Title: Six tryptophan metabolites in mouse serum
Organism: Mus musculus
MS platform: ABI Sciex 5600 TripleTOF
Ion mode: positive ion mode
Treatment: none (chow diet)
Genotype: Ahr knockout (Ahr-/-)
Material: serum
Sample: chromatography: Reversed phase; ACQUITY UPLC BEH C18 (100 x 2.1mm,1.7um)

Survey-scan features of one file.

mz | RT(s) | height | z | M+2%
171.1010 | 34 | 4.2e1 | - | -
61.0077 | 34 | 3.0e1 | - | -
160.9652 | 36 | 1.4e2 | - | -
279.0914 | 36 | 1.0e2 | - | -
141.9388 | 36 | 9.0e1 | - | -
123.0534 | 36 | 7.5e1 | - | -
372.1022 | 36 | 6.5e1 | - | -
199.1675 | 36 | 6.2e1 | - | -
144.9580 | 36 | 6.0e1 | - | -
177.0907 | 36 | 5.2e1 | - | -
136.0750 | 36 | 3.8e1 | - | -
414.7721 | 36 | 3.2e1 | - | -
327.0770 | 36 | 3.2e1 | - | -
205.0865 | 39 | 9.2e1 | - | -
343.8345 | 39 | 9.2e1 | - | -
138.9699 | 39 | 8.7e1 | - | -
257.2508 | 39 | 8.5e1 | - | -
173.0780 | 39 | 6.8e1 | - | -
125.9671 | 39 | 5.1e1 | - | -
115.9631 | 39 | 4.7e1 | - | -
310.8481 | 42 | 6.8e1 | - | -
99.0436 | 42 | 4.2e1 | - | -
174.9528 | 42 | 3.0e1 | - | -
60.0442 | 42 | 2.9e1 | - | -
178.1239 | 44 | 3.9e1 | - | -
194.1172 | 47 | 2.1e2 | - | -
55.0073 | 47 | 1.2e2 | - | -
193.9174 | 47 | 8.5e1 | - | -
253.8348 | 47 | 7.2e1 | - | -
331.8121 | 47 | 6.4e1 | - | -
259.8929 | 47 | 4.9e1 | - | -
301.1410 | 49 | 6.6e1 | - | -
191.0765 | 60 | 7.9e2 | - | -
156.0424 | 62 | 6.4e2 | - | -
156.0764 | 65 | 4.8e2 | - | -
145.0488 | 67 | 1.4e3 | - | -
323.0082 | 70 | 9.9e2 | - | -
166.0830 | 73 | 9.4e2 | - | -
205.0806 | 73 | 3.2e2 | - | -
98.9836 | 75 | 7.6e2 | - | -
291.0677 | 75 | 3.9e2 | - | -
330.0730 | 78 | 8.1e2 | - | -
68.0114 | 78 | 7.5e2 | - | -
327.1270 | 78 | 7.3e2 | - | -
432.0121 | 78 | 5.6e2 | - | -
187.0578 | 78 | 5.3e2 | - | -
142.9419 | 78 | 2.6e2 | - | -
199.0717 | 78 | 1.6e2 | - | -
133.9278 | 78 | 1.1e2 | - | -
375.0540 | 80 | 2.7e2 | - | -
296.0851 | 83 | 1.2e3 | - | -
130.9656 | 83 | 1.9e2 | - | -
115.0492 | 86 | 7.0e2 | - | -
355.0685 | 86 | 4.7e2 | - | -
61.0103 | 88 | 1.3e3 | - | -
53.0131 | 88 | 4.0e2 | - | -
292.1005 | 88 | 2.5e2 | - | -
175.1180 | 88 | 2.3e2 | - | -
236.9996 | 91 | 1.0e3 | - | -
148.0963 | 91 | 1.0e3 | - | -
85.0281 | 91 | 8.5e2 | - | -
233.9809 | 93 | 1.2e3 | - | -
116.0695 | 93 | 7.4e2 | - | -
113.9628 | 93 | 5.3e2 | - | -
152.0316 | 96 | 1.1e3 | - | -
84.0435 | 96 | 8.6e2 | - | -
470.1105 | 96 | 4.5e2 | - | -
229.1543 | 99 | 1.3e3 | - | -
384.1504 | 99 | 4.6e2 | - | -
131.9293 | 101 | 2.7e2 | - | -
138.0547 | 101 | 2.1e2 | - | -
162.0755 | 104 | 2.6e2 | - | -
75.0438 | 104 | 5.5e1 | - | -
162.9972 | 106 | 1.3e3 | - | -
275.0074 | 106 | 1.1e3 | - | -
213.9795 | 106 | 7.8e2 | - | -
319.9821 | 106 | 7.5e2 | - | -
353.0154 | 106 | 5.7e2 | - | -
73.0278 | 106 | 5.7e2 | - | -
272.9685 | 106 | 5.2e2 | - | -
387.9429 | 106 | 4.6e2 | - | -
303.0063 | 106 | 4.4e2 | - | -
189.9551 | 106 | 4.2e2 | 1 | -
243.0837 | 106 | 4.1e2 | - | -
409.9220 | 106 | 3.4e2 | - | -
327.0794 | 106 | 3.1e2 | - | -
312.9609 | 106 | 2.2e2 | - | -
213.1225 | 106 | 2.0e2 | - | -
215.9790 | 106 | 1.8e2 | - | -
191.0421 | 106 | 9.1e1 | - | -
171.9895 | 106 | 8.1e1 | - | -
174.1233 | 109 | 5.9e2 | - | -
241.1545 | 109 | 3.6e2 | - | -
270.9228 | 109 | 3.5e2 | - | -
172.9524 | 109 | 2.3e2 | - | -
230.9836 | 109 | 2.1e2 | - | -
427.0929 | 109 | 2.0e2 | - | -
217.9818 | 109 | 1.3e2 | - | -
148.0606 | 109 | 1.1e2 | - | -
221.0916 | 111 | 4.8e2 | - | -
495.1362 | 111 | 3.3e2 | - | -
323.0009 | 111 | 8.9e1 | - | -
134.0801 | 111 | 7.4e1 | - | -
173.9603 | 111 | 5.9e1 | - | -
229.0678 | 114 | 2.1e2 | - | -
288.1191 | 114 | 8.7e1 | - | -
141.9579 | 117 | 9.7e2 | - | -
231.0840 | 117 | 7.0e2 | - | -
130.9658 | 117 | 5.4e2 | - | -
112.9553 | 117 | 3.5e2 | - | -
185.0417 | 117 | 2.4e2 | - | -
108.0801 | 117 | 2.2e2 | - | -
145.0482 | 117 | 1.3e2 | - | -
169.0964 | 117 | 1.2e2 | - | -
313.1447 | 117 | 7.4e1 | - | -
361.2336 | 117 | 5.7e1 | - | -
84.9592 | 117 | 4.2e1 | - | -
322.1067 | 119 | 7.2e2 | - | -
97.9679 | 119 | 3.8e2 | - | -
136.0609 | 119 | 2.5e2 | - | -
344.0900 | 119 | 1.1e2 | - | -
234.9458 | 119 | 8.4e1 | - | -
56.9414 | 119 | 5.6e1 | - | -
124.9657 | 119 | 4.8e1 | - | -
113.0339 | 122 | 3.6e2 | - | -
113.1068 | 122 | 1.9e2 | - | -
297.1438 | 122 | 1.1e2 | - | -
98.9623 | 122 | 7.5e1 | - | -
110.0083 | 122 | 6.8e1 | - | -
455.0884 | 124 | 2.8e2 | - | -
154.0476 | 124 | 2.3e2 | - | -
309.2014 | 124 | 1.0e2 | - | -
218.9944 | 127 | 1.4e3 | - | -
217.9872 | 127 | 8.5e2 | - | -
284.0987 | 127 | 8.3e2 | - | -
204.9787 | 127 | 7.9e2 | - | -
149.0186 | 127 | 6.9e2 | - | -
359.9828 | 127 | 6.7e2 | - | -
152.0561 | 127 | 5.4e2 | - | -
306.0809 | 127 | 5.2e2 | - | -
87.0436 | 127 | 3.6e2 | - | -
381.9648 | 127 | 3.3e2 | - | -
175.9765 | 127 | 2.5e2 | - | -
386.0399 | 127 | 2.2e2 | - | -
382.9664 | 127 | 1.8e2 | - | -
217.0037 | 127 | 1.3e2 | - | -
364.9854 | 127 | 1.1e2 | - | -
376.8917 | 127 | 9.2e1 | - | -
157.9648 | 127 | 9.0e1 | - | -
360.9889 | 130 | 1.1e3 | - | -
154.0834 | 130 | 9.2e2 | - | -
351.0955 | 130 | 7.7e2 | - | -
69.0695 | 130 | 6.3e2 | - | -
345.0164 | 130 | 5.6e2 | - | -
176.0649 | 130 | 3.1e2 | - | -
164.9205 | 130 | 2.8e2 | - | -
298.9979 | 130 | 2.8e2 | - | -
519.1424 | 130 | 2.7e2 | - | -
265.0218 | 130 | 2.7e2 | - | -
362.9883 | 130 | 2.1e2 | - | -
306.0029 | 130 | 1.9e2 | - | -
290.9478 | 130 | 1.9e2 | - | -
329.0385 | 130 | 1.6e2 | - | -
247.0492 | 130 | 1.6e2 | - | -
171.0621 | 130 | 1.3e2 | - | -
408.1485 | 132 | 1.3e3 | - | -
269.0875 | 132 | 9.7e2 | - | -
307.0443 | 132 | 9.4e2 | - | -
386.1127 | 132 | 6.3e2 | 1 | -
428.0773 | 132 | 4.5e2 | - | -
411.0189 | 132 | 2.7e2 | - | -
445.1170 | 132 | 2.2e2 | - | -
360.9164 | 132 | 1.9e2 | - | -
403.9380 | 132 | 1.9e2 | - | -
240.9686 | 132 | 1.8e2 | - | -
189.0062 | 132 | 1.6e2 | - | -
413.2646 | 132 | 1.4e2 | - | -
425.9280 | 132 | 1.4e2 | - | -
247.9623 | 132 | 1.4e2 | - | -
161.9594 | 132 | 1.4e2 | - | -
262.8876 | 132 | 9.3e1 | - | -
114.0907 | 132 | 9.0e1 | - | -
159.9634 | 132 | 8.3e1 | - | -
176.9833 | 132 | 7.6e1 | - | -
185.9611 | 132 | 5.5e1 | - | -
185.0422 | 135 | 2.5e2 | - | -
239.0905 | 135 | 1.1e2 | - | -
136.0387 | 137 | 1.2e3 | - | -
175.0473 | 137 | 7.6e2 | - | -
86.0597 | 137 | 3.0e2 | - | -
215.0167 | 137 | 2.0e2 | - | -
348.0683 | 137 | 1.3e2 | - | -
217.1054 | 137 | 7.9e1 | - | -
203.9716 | 140 | 4.8e2 | - | -
256.9416 | 140 | 2.9e2 | - | -
206.9797 | 140 | 1.6e2 | - | -
59.0486 | 140 | 1.6e2 | - | -
142.9606 | 140 | 1.1e2 | - | -
128.9507 | 140 | 4.4e1 | - | -
128.0699 | 143 | 1.1e3 | - | -
